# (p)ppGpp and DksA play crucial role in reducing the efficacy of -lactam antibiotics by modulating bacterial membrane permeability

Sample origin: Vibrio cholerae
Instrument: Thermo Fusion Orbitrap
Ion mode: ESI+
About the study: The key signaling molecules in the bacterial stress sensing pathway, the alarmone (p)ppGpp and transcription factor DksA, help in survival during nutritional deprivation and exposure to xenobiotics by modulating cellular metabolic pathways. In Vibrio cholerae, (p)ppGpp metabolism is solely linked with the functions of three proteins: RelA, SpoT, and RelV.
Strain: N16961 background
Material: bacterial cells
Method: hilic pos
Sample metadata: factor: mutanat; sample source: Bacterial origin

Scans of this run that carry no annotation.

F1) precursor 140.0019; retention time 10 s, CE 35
Main peaks, 20-100% | 52.6252,52.8355,53.5488,54.5831,58.1702,58.7781,63.3629,64.4313,66.1565,69.0338,69.7280,81.6703,115.8190,121.1470,126.4453

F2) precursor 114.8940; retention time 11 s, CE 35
Main peaks, 20-100% | 55.0545,69.0701,79.0547,96.0810,114.8935

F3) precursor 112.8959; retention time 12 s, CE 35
Main peaks, 20-100% | 51.6376,53.0948,53.2981,58.7818,59.4832,72.5054,75.6845,77.0320,77.6570,94.2637,104.4223,105.8134,112.8961

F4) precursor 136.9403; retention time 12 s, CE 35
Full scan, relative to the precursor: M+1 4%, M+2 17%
Main peaks, 20-100% | 52.4079,59.9823,70.3210,75.1503,80.2660,81.0703,89.7372,101.8629,111.6662

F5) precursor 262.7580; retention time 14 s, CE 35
Main peaks, 20-100% | 112.8963,114.8935
Other peaks, 0-20% | 59.0494,67.9664,76.1072,76.9682,94.1057,255.1867

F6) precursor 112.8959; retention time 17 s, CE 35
Main peaks, 20-100% | 55.3858,63.0667,70.5198,72.4559,82.4099,93.2872,109.7309,112.8960

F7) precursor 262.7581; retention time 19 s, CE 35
Main peaks, 20-100% | 112.8963,114.8937
Other peaks, 0-20% | 59.0494,93.9845,96.8817,99.9261,148.1499,157.0414,160.9422,232.8647,247.7846

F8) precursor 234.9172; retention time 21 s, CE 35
Main peaks, 20-100% | 57.0338,57.9293,59.0494,81.0219,101.0600,101.1244,136.9405,221.2301

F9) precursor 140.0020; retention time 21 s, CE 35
Main peaks, 20-100% | 51.9698,66.8965,80.9038,81.0184,100.0098,101.9246,105.0327

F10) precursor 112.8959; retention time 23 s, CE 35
Main peaks, 20-100% | 69.0399,85.9174,107.8538,112.8962

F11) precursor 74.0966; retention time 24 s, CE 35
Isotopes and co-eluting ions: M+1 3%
Main peaks, 20-100% | 74.0969
Other peaks, 0-20% | 53.4127

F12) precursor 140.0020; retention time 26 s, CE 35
Main peaks, 20-100% | 56.4016,57.3285,58.4919,69.0339,70.4272,71.3696,109.0504,114.0813,121.3780,129.3911,131.5603

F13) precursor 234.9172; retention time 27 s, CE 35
Main peaks, 20-100% | 54.9262,59.0494,101.0602,136.9405,158.0885,223.7489,232.1164

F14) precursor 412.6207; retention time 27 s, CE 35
Main peaks, 20-100% | 112.8962,114.8936
Other peaks, 0-20% | 66.9341,68.0741,249.3131,262.7598,409.1382

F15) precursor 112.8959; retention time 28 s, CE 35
Main peaks, 20-100% | 50.6066,51.0906,52.2679,63.3625,64.8508,68.2055,71.2573,78.9361,112.8960

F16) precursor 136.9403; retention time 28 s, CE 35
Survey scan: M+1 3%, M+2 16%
Main peaks, 20-100% | 95.0860,96.0295,102.8672

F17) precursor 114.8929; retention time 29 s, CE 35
Main peaks, 20-100% | 55.0545,67.0546,69.0701,72.0809,79.0545,96.0811,114.8931

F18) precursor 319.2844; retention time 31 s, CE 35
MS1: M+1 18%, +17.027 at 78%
Main peaks, 20-100% | 112.8962
Other peaks, 0-20% | 59.0493,209.8054,243.1753,303.2006

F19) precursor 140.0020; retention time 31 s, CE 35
Main peaks, 20-100% | 61.8964,62.0591,90.9315,91.0713,96.8719,119.9776,132.0217,135.1477

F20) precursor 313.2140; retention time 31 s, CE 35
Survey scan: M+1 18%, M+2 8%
Main peaks, 20-100% | 70.0661,71.6931,86.7165,94.4793,98.5813,112.8960,181.6825,197.7883

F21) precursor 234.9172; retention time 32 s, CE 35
Main peaks, 20-100% | 62.0228,94.9677,101.0600,112.9366,136.9407,198.1638,211.0552

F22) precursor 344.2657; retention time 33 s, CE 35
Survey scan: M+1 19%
Main peaks, 20-100% | 50.9672,79.8764,84.0811,100.0761,112.8962,114.8932,146.1121,228.1717,265.0455,313.1364,344.2666

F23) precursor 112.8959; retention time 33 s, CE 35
Main peaks, 20-100% | 79.0798,86.9346,112.8960
Other peaks, 0-20% | 109.0511

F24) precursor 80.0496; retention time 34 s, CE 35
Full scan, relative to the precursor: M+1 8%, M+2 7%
Main peaks, 20-100% | 80.0499
Other peaks, 0-20% | 53.0388

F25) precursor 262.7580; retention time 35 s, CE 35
Main peaks, 20-100% | 112.8963,114.8937
Other peaks, 0-20% | 54.0100,59.0495,64.0003,75.8897,125.1371,238.9415,239.8631,250.8689

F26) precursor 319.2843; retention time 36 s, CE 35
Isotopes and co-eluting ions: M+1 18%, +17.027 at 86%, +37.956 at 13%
Main peaks, 20-100% | 112.8963
Other peaks, 0-20% | 57.0701,105.9322,166.9964,304.9053

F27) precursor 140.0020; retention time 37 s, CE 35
Main peaks, 20-100% | 57.9163,71.9577,99.0020,137.0051

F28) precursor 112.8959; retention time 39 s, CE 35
Main peaks, 20-100% | 88.9234,112.8964

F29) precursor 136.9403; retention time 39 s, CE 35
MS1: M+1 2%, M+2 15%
Main peaks, 20-100% | 52.8652,55.2147,59.1733,60.4185,85.4743,86.2493,87.7538,123.1679,128.6869

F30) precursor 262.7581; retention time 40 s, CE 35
Main peaks, 20-100% | 112.8963,114.8936
Other peaks, 0-20% | 57.0732,59.0494,72.0779,172.8340

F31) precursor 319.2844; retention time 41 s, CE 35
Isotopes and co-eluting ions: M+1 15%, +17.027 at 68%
Main peaks, 20-100% | 112.8962
Other peaks, 0-20% | 59.0494,65.0903,68.9035,149.0154,228.8109

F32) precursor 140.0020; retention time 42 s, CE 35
Main peaks, 20-100% | 57.4274,71.4552,82.4472,91.7017,128.2678

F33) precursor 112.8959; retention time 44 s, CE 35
Main peaks, 20-100% | 53.9017,77.8738,84.9820,112.8960

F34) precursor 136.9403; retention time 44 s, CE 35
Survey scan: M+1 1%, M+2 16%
Main peaks, 20-100% | 71.9927,75.0598,81.0701,93.0765

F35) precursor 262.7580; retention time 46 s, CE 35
Main peaks, 20-100% | 112.8963,114.8937
Other peaks, 0-20% | 59.0494,104.0523,112.9478,114.8983

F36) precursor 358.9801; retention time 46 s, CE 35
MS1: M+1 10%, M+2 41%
Main peaks, 20-100% | 88.0221,116.0534,229.9738,358.9815
Other peaks, 0-20% | 56.0677,58.0263,59.9906,83.0772,88.9105,100.9166,101.8979,112.8963,193.0261,224.7799

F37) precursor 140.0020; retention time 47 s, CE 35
Main peaks, 20-100% | 53.2126,58.5085,59.0857,59.1244,69.0339

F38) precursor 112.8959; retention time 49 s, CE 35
Main peaks, 20-100% | 51.5331,52.7035,55.3716,59.3359,86.7490,108.2060,112.8960

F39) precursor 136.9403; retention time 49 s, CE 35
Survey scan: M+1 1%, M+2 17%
Main peaks, 20-100% | 52.3886,58.1163,68.2491,76.1128,81.0702,85.9570,104.6249,120.7749

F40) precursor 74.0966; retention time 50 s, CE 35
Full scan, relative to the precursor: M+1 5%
Main peaks, 20-100% | 74.0969
Other peaks, 0-20% | 53.4154
